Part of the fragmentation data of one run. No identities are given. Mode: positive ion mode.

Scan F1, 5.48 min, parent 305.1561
dominant [>40%]	303.1379	305.1583
intermediate [10-40%]	108.0907	115.0772	187.0902	258.8967	268.7056	285.2845	303.1076
minor [<10%]	184.9326	200.1722	241.8855	259.2002	265.1139	266.2203	272.0652

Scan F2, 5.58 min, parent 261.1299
dominant [>40%]	261.1301
minor [<10%]	148.9792	162.1348	169.8164	172.9002	232.2608	259.1153

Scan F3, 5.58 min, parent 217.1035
dominant [>40%]	217.1048
minor [<10%]	123.0241	180.9468	215.0999

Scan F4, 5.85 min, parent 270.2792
dominant [>40%]	270.2796
intermediate [10-40%]	83.0760	158.1513
minor [<10%]	93.0687	129.0963	157.0668	189.1266	194.0911	213.1226	229.1968

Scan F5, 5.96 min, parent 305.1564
dominant [>40%]	305.1598
intermediate [10-40%]	112.1083	180.1019	303.1402

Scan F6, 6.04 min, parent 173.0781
dominant [>40%]	173.0786
intermediate [10-40%]	131.9496
minor [<10%]	154.9649	156.0634	156.9814

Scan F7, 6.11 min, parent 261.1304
dominant [>40%]	261.1290
minor [<10%]	228.9114	236.8782	259.1126

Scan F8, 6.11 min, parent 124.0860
dominant [>40%]	124.0886
minor [<10%]	83.0595

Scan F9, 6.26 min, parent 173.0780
dominant [>40%]	173.0775
intermediate [10-40%]	125.9669	126.9663
minor [<10%]	98.9823	137.0724

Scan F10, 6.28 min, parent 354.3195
dominant [>40%]	131.0913	313.2939	331.3032
intermediate [10-40%]	85.0620	95.0159	96.0141	107.0509	113.0214	117.0725	131.9726	144.0655	145.1082	147.0837	162.1995	171.1192	179.1799	182.1906	195.0835	229.1995	230.2138	251.2659	293.1358	295.2770	295.3049	337.1122	347.9209	347.9473	349.3102	354.3191

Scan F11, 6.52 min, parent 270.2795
dominant [>40%]	270.2761
intermediate [10-40%]	251.1978
minor [<10%]	123.1199	151.1117	160.1057	171.0794	207.0564	238.1389	242.2015	242.9755	251.2438	252.1991	254.2528

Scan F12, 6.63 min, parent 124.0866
dominant [>40%]	124.0865
intermediate [10-40%]	123.0863
minor [<10%]	123.1134	124.5200

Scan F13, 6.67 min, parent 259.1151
dominant [>40%]	259.1132
intermediate [10-40%]	246.8815	257.1096
minor [<10%]	226.8814

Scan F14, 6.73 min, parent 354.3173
dominant [>40%]	95.0143	131.0885	313.2917	331.3030	332.3026	354.3122
intermediate [10-40%]	77.0035	83.0846	97.0318	107.0515	117.0744	121.0647	125.0594	139.0767	141.1052	143.1114	143.1515	181.1575	184.0666	192.1815	195.1231	206.0714	230.1357	247.2061	247.2340	251.2687	273.2363	315.9455	319.2955	330.2917	333.3113	334.3128	349.3068	350.2979	352.3603
minor [<10%]	145.1002

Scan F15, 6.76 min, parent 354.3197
dominant [>40%]	331.3031
intermediate [10-40%]	77.0038	81.0676	99.0772	110.0986	111.0445	111.1000	117.0742	123.0776	135.0480	145.1026	151.1050	187.9272	206.1231	230.1358	276.9274	297.2913	309.0732	313.2975	321.3085	330.2970	332.2994	332.8219	349.8295	351.6597	354.3210
minor [<10%]	349.2995

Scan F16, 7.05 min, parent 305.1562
dominant [>40%]	305.1517
intermediate [10-40%]	107.0842	193.0850	303.1418
minor [<10%]	258.9078

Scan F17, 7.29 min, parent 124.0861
dominant [>40%]	124.0883
intermediate [10-40%]	76.8490

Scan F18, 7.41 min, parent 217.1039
dominant [>40%]	217.1033
minor [<10%]	214.9464

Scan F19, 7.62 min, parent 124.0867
dominant [>40%]	124.0856
intermediate [10-40%]	123.0848
minor [<10%]	123.0630	124.1434

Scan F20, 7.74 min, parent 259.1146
dominant [>40%]	259.1157
minor [<10%]	118.1105	148.1125	230.1639	236.7701

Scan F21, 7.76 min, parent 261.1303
dominant [>40%]	261.1329
intermediate [10-40%]	259.1216
minor [<10%]	171.0634

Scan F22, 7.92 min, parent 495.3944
dominant [>40%]	98.9834
intermediate [10-40%]	116.9938	267.1731
minor [<10%]	89.0593	95.0871	100.9902	113.0937	121.0996	148.1203	192.1315	258.1025	297.2290	325.2776	381.1642	435.3549	453.3341	454.3380	457.3380	460.4112	493.2416	493.3059	493.4837

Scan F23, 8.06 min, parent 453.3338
dominant [>40%]	187.0367	453.3319
intermediate [10-40%]	98.9857	188.0389
minor [<10%]	105.0687	114.0921	175.0143	184.1317	198.1939	198.9793	205.0459	206.0510	239.1477	239.2369	314.1450	391.2329	437.4133

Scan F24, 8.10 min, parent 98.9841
dominant [>40%]	98.9849
intermediate [10-40%]	98.1028

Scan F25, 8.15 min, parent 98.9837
dominant [>40%]	98.9826
intermediate [10-40%]	80.9748

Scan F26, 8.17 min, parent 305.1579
dominant [>40%]	305.1574
intermediate [10-40%]	173.0945	269.0714	303.1388
minor [<10%]	119.0869	128.1067	155.0814	275.1694	287.0671

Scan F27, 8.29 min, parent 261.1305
dominant [>40%]	261.1318
intermediate [10-40%]	259.1122
minor [<10%]	215.0867	233.9011	257.2120

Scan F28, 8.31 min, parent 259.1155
dominant [>40%]	259.1166
intermediate [10-40%]	104.1099	137.1010	169.0987	191.1341	230.2441	240.2677
minor [<10%]	103.9878	241.1830	257.2606

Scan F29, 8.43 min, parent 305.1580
dominant [>40%]	305.1559
intermediate [10-40%]	99.1145	216.1380	303.0857	303.1412	303.1942
minor [<10%]	214.0725	283.9100

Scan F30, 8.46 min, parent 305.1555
dominant [>40%]	305.1559
intermediate [10-40%]	142.0771	303.1463
minor [<10%]	87.0434	200.1753	287.2413

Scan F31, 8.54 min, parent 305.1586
dominant [>40%]	303.1390	305.1566
minor [<10%]	183.0621	199.1600	229.1296	265.2133	276.9006

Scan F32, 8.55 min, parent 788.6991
dominant [>40%]	311.2945
intermediate [10-40%]	117.0908	312.2997	788.6985
minor [<10%]	87.0445	108.0851	115.0747	166.1268	175.1328	233.1741	291.2193	313.3022

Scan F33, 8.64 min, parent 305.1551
dominant [>40%]	303.1416	305.1561
intermediate [10-40%]	111.0785	303.1050	303.3149
minor [<10%]	113.0569	121.0949	131.0903	191.1645	225.1794	269.2185	275.1012

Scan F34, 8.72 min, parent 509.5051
dominant [>40%]	254.2476	271.2721	282.2773	299.3051	509.5084
intermediate [10-40%]	243.2423	253.2678	255.2482	272.2805	281.2946	283.2827	300.3100	310.3084
minor [<10%]	89.0591	141.0713	151.1517	171.0778	206.8383	225.2058	226.2208	227.2036	227.2253	230.0328	268.2932	284.2865	310.2608	312.3152	327.3380	338.2914	447.4463	464.4127	465.4488	491.4572	506.4980	507.2959	507.4493

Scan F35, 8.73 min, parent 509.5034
dominant [>40%]	254.2477	282.2788	299.3013	509.5086
intermediate [10-40%]	115.0754	226.2152	227.2208	253.2675	255.2522	271.2772	281.2970	300.3088	310.3128	327.3412
minor [<10%]	88.0229	102.0906	159.0638	161.1329	184.2124	220.2085	227.1965	243.2428	249.2056	266.2505	272.2736	273.1524	282.7443	283.0678	283.2826	301.3152	309.3265	316.9373	359.2703	433.8131	460.1287	491.4729

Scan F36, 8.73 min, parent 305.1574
dominant [>40%]	303.1437	305.1545
intermediate [10-40%]	135.1178	150.9423	165.0653	179.1468	244.1668	277.1004	303.3008
minor [<10%]	109.1020	289.1786

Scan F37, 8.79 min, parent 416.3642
dominant [>40%]	151.0747	416.3681
intermediate [10-40%]	150.0676	175.1140	177.0880
minor [<10%]	89.0566	93.0650	111.1182	119.0833	123.0796	137.0578	138.0688	149.0239	152.0798	161.1358	163.1121	164.0831	179.0961	191.1068	192.0930	205.1069	219.1345	226.1488	298.3205	312.2968	382.2267	400.3524	414.1845	414.3297

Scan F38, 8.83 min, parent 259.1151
dominant [>40%]	259.1146
minor [<10%]	89.0596	95.0858	216.0827	217.1407	230.2417	239.0998	257.2652

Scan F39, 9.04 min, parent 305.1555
dominant [>40%]	303.1434	305.1537
intermediate [10-40%]	185.0878	199.1734
minor [<10%]	102.0924	286.1387	287.0753	303.1021	303.1958

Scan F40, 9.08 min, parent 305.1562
dominant [>40%]	303.1430	305.1550
intermediate [10-40%]	303.1091
minor [<10%]	81.0671	91.0520	121.1027	133.0891	139.1495	145.0933	149.1038	158.0788	199.1657	251.1618	288.1647

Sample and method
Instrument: maXis
Run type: blank
Method: RP C18 LC-MS/MS positive, maXis qTOF
Study: AMG 500 antibiotics 09222016
Tags: Fecal, American Gut, antibiotic
